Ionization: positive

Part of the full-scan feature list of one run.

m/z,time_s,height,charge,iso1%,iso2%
479.704,1080,2.8e1,-,-,-
517.683,1080,2.4e1,-,-,-
373.784,1080,1.0e1,-,-,-
446.786,1081,2.9e1,-,-,-
518.688,1081,2.9e1,-,-,-
523.704,1081,2.3e1,-,-,-
522.691,1081,2.2e1,-,-,-
667.586,1081,1.7e1,-,-,-
474.705,1081,1.6e1,-,-,-
827.472,1081,1.2e1,-,-,-
519.690,1083,2.8e1,-,-,-
288.832,1083,2.3e1,-,-,-
407.764,1083,2.0e1,-,-,-
786.497,1083,1.8e1,-,-,-
741.551,1083,1.6e1,-,-,-
833.461,1083,1.2e1,-,-,-
809.477,1083,1.0e1,-,-,-
651.602,1083,9.1e0,-,-,-
439.771,1084,3.3e1,-,-,-
442.770,1084,3.2e1,-,-,-
440.772,1084,2.7e1,-,-,-
403.755,1084,2.4e1,-,-,-
723.567,1084,1.3e1,-,-,-
764.525,1084,1.2e1,-,-,-
287.830,1084,1.1e1,-,-,-
545.656,1085,2.6e1,-,-,-
546.659,1085,2.1e1,-,-,-
551.652,1085,9.9e0,-,-,-
195.916,1085,9.1e0,-,-,-
437.773,1086,2.7e1,-,-,-
331.844,1086,2.5e1,-,-,-
520.691,1086,1.9e1,-,-,-
444.769,1087,3.1e1,-,-,-
274.875,1087,1.3e1,-,-,-
408.788,1088,3.3e1,-,-,-
446.775,1088,2.8e1,-,-,-
329.854,1088,2.7e1,-,-,-
400.761,1088,2.2e1,-,-,-
663.582,1088,1.1e1,-,-,-
787.507,1088,1.0e1,-,-,-
133.976,1089,1.7e1,-,-,-
260.895,1090,1.6e1,-,-,-
111.974,1090,1.5e1,-,-,-
155.005,1091,1.8e1,-,-,-
384.854,1092,2.0e1,-,-,-
273.871,1092,2.0e1,-,-,-
126.974,1092,1.4e1,-,-,-
297.094,1092,1.2e1,-,-,-
453.793,1093,2.0e1,-,-,-
256.862,1094,2.8e1,-,-,-
581.658,1094,1.1e1,-,-,-
117.964,1095,3.1e1,-,-,-
332.859,1095,2.2e1,-,-,-
291.834,1095,1.7e1,-,-,-
290.834,1095,1.3e1,-,-,-
544.657,1095,1.1e1,-,-,-
380.844,1096,2.0e1,-,-,-
185.996,1096,1.8e1,-,-,-
187.965,1096,1.7e1,-,-,-
542.667,1096,1.3e1,-,-,-
392.902,1096,9.1e0,-,-,-
329.863,1097,1.8e1,-,-,-
276.876,1097,1.7e1,-,-,-
139.965,1098,1.8e1,-,-,-
543.662,1098,1.2e1,-,-,-
383.857,1098,1.2e1,-,-,-
236.943,1098,9.5e0,-,-,-
441.776,1099,1.5e1,-,-,-
108.964,1100,1.7e1,-,-,-
161.976,1100,1.7e1,-,-,-
440.761,1100,1.1e1,-,-,-
570.685,1100,1.0e1,-,-,-
390.914,1100,8.0e0,-,-,-
182.971,1102,3.1e1,-,-,-
386.857,1102,1.5e1,-,-,-
291.896,1102,9.8e0,-,-,-
639.604,1102,4.1e0,-,-,-
159.970,1103,1.9e1,-,-,-
403.759,1103,1.9e1,-,-,-
236.950,1103,1.7e1,-,-,-
448.768,1103,1.5e1,-,-,-
158.010,1104,8.1e0,-,-,-
379.850,1105,1.3e1,-,-,-
119.959,1105,7.1e0,-,-,-
302.862,1106,3.2e1,-,-,-
182.974,1106,3.1e1,-,-,-
179.000,1106,1.2e1,-,-,-
161.972,1106,9.1e0,-,-,-
673.614,1106,6.1e0,-,-,-
536.824,1106,5.1e0,-,-,-
138.978,1107,1.5e1,-,-,-
278.911,1107,6.1e0,-,-,-
385.848,1108,1.7e1,-,-,-
410.801,1108,1.3e1,-,-,-
116.953,1108,5.1e0,-,-,-
403.747,1109,1.4e1,-,-,-
397.758,1109,8.1e0,-,-,-
102.966,1110,8.1e0,-,-,-
125.969,1111,1.9e1,-,-,-
303.883,1112,2.2e1,-,-,-
137.969,1112,1.8e1,-,-,-
253.858,1112,8.1e0,-,-,-
400.744,1112,7.6e0,-,-,-
619.653,1112,5.1e0,-,-,-
840.474,1112,4.1e0,-,-,-
297.093,1113,1.9e1,-,-,-
446.766,1113,1.8e1,-,-,-
103.969,1113,1.3e1,-,-,-
113.939,1113,8.1e0,-,-,-
101.509,1113,6.1e0,-,-,-
118.946,1113,6.1e0,-,-,-
297.089,1114,2.5e1,-,-,-
589.689,1114,1.3e1,-,-,-
341.895,1114,4.1e0,-,-,-
126.967,1115,1.1e1,-,-,-
490.757,1115,7.1e0,-,-,-
109.971,1115,5.1e0,-,-,-
114.969,1116,3.1e1,-,-,-
147.956,1116,1.9e1,-,-,-
449.807,1116,6.1e0,-,-,-
433.740,1117,7.1e0,-,-,-
523.705,1118,1.0e1,-,-,-
110.981,1118,8.4e0,-,-,-
338.824,1118,7.1e0,-,-,-
528.742,1118,4.1e0,-,-,-
195.915,1120,6.8e0,-,-,-
623.641,1120,4.1e0,-,-,-
161.970,1121,1.3e1,-,-,-
108.969,1121,8.1e0,-,-,-
299.087,1121,6.1e0,-,-,-
124.959,1122,1.3e1,-,-,-
223.070,1122,1.1e1,-,-,-
298.092,1122,6.8e0,-,-,-
133.982,1122,4.1e0,-,-,-
146.965,1123,1.7e1,-,-,-
156.976,1123,1.0e1,-,-,-
793.527,1123,6.1e0,-,-,-
118.942,1123,4.4e0,-,-,-
102.968,1124,8.2e0,-,-,-
449.745,1124,5.0e0,-,-,-
142.998,1125,3.0e1,-,-,-
221.095,1126,1.1e1,-,-,-
155.971,1126,6.1e0,-,-,-
413.761,1127,7.4e0,-,-,-
403.756,1129,1.7e1,-,-,-
185.996,1129,1.4e1,-,-,-
116.953,1129,9.1e0,-,-,-
187.973,1129,9.1e0,-,-,-
431.763,1129,9.0e0,-,-,-
260.895,1129,7.9e0,-,-,-
108.965,1129,7.1e0,-,-,-
577.653,1129,4.1e0,-,-,-
115.969,1130,2.3e1,-,-,-
144.998,1130,8.1e0,-,-,-
250.873,1130,7.2e0,-,-,-
713.590,1130,4.1e0,-,-,-
100.513,1131,5.1e0,-,-,-
154.973,1132,3.2e1,-,-,-
301.863,1132,1.0e1,-,-,-
155.977,1132,9.1e0,-,-,-
146.959,1134,1.6e1,-,-,-
405.750,1134,1.2e1,-,-,-
135.954,1135,1.1e1,-,-,-
142.966,1135,1.0e1,-,-,-
298.085,1135,1.0e1,-,-,-
142.997,1136,3.0e1,-,-,-
144.969,1136,1.8e1,-,-,-
108.958,1137,7.1e0,-,-,-
304.872,1137,7.1e0,-,-,-
179.003,1137,6.1e0,-,-,-
118.946,1137,5.1e0,-,-,-
188.988,1138,9.1e0,-,-,-
142.993,1139,3.2e1,-,-,-
289.843,1139,2.1e1,-,-,-
287.849,1140,1.3e1,-,-,-
124.963,1140,1.2e1,-,-,-
442.772,1140,8.1e0,-,-,-
116.958,1141,1.1e1,-,-,-
107.953,1141,5.1e0,-,-,-
479.689,1141,3.0e0,-,-,-
146.071,1142,5.1e0,-,-,-
185.991,1143,1.8e1,-,-,-
138.974,1143,1.1e1,-,-,-
665.676,1143,7.1e0,-,-,-
155.009,1143,5.1e0,-,-,-
114.966,1144,3.0e1,-,-,-
113.970,1145,1.0e1,-,-,-
386.850,1145,8.1e0,-,-,-
450.773,1145,6.1e0,-,-,-
125.969,1146,1.7e1,-,-,-
551.659,1146,6.1e0,-,-,-
297.089,1147,2.1e1,-,-,-
140.955,1148,1.9e1,-,-,-
445.791,1148,6.1e0,-,-,-
224.069,1148,4.1e0,-,-,-
383.849,1149,8.2e0,-,-,-
300.876,1149,8.1e0,-,-,-
221.086,1149,7.1e0,-,-,-
100.936,1149,5.1e0,-,-,-
429.749,1149,5.1e0,-,-,-
161.977,1150,1.8e1,-,-,-
408.758,1150,1.2e1,-,-,-
583.656,1150,5.1e0,-,-,-
126.973,1150,5.1e0,-,-,-
299.865,1151,7.1e0,-,-,-
562.664,1151,5.1e0,-,-,-
298.087,1152,1.0e1,-,-,-
299.082,1152,7.1e0,-,-,-
116.956,1153,1.6e1,-,-,-
135.952,1154,1.2e1,-,-,-
153.964,1154,5.7e0,-,-,-
422.795,1155,4.1e0,-,-,-
638.679,1156,4.1e0,-,-,-
182.967,1157,2.7e1,-,-,-
300.863,1157,1.2e1,-,-,-
185.995,1157,9.1e0,-,-,-
163.945,1160,1.8e1,-,-,-
179.077,1160,8.1e0,-,-,-
146.961,1161,1.3e1,-,-,-
223.996,1161,5.1e0,-,-,-
101.097,1161,4.1e0,-,-,-
108.963,1162,8.1e0,-,-,-
593.676,1164,3.0e0,-,-,-
